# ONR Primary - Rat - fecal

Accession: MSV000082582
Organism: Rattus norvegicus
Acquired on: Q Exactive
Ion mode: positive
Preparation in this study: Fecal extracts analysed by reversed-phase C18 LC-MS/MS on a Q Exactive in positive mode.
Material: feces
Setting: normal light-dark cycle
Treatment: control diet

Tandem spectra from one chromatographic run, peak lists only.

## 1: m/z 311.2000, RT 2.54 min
51.019:10 54.001:9 70.989:11 86.096:13 251.179:16 311.200:100

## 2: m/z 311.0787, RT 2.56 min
84.081:6 86.097:5 104.107:11 110.862:5 137.097:6 145.879:6 246.064:6 264.992:6 276.888:7 311.079:100

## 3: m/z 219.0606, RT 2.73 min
120.081:8 139.138:6 155.899:6 159.117:12 173.131:8 202.066:6 219.061:100

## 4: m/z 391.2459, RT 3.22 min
86.097:12 149.024:10 182.094:6 248.845:6 391.252:100

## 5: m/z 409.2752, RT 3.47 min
84.027:7 95.086:7 113.096:11 157.102:13 195.118:11 237.165:10 251.179:12 363.268:14 391.207:8 409.272:100

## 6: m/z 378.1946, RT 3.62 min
97.101:2 133.101:10 145.101:4 159.117:5 215.180:100 216.183:9 261.185:5 297.152:17 343.158:4

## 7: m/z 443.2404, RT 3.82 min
81.070:8 95.086:8 99.081:10 109.065:7 109.101:10 119.086:8 159.117:8 171.118:7 407.297:9 443.237:100

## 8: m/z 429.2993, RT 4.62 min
95.086:29 107.086:24 109.101:19 113.096:20 145.102:19 147.117:21 157.102:20 159.118:25 365.283:26 411.291:100

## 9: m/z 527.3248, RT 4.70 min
328.201:7 342.218:100 352.050:7 384.227:40 388.223:9 402.241:27 412.422:7 472.417:7 491.913:7 527.330:69

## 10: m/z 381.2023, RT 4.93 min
81.070:6 95.086:6 107.086:10 109.101:6 143.087:7 145.102:11 161.133:6 199.149:7 253.196:6 381.201:100

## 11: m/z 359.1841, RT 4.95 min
95.086:5 107.086:5 133.101:8 147.117:5 162.137:5 335.190:5 341.172:14 341.211:6 341.248:9 359.183:100

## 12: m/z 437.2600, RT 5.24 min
69.070:3 81.070:3 95.086:4 107.086:4 109.101:4 119.086:3 121.102:3 149.096:3 187.115:4 437.264:100
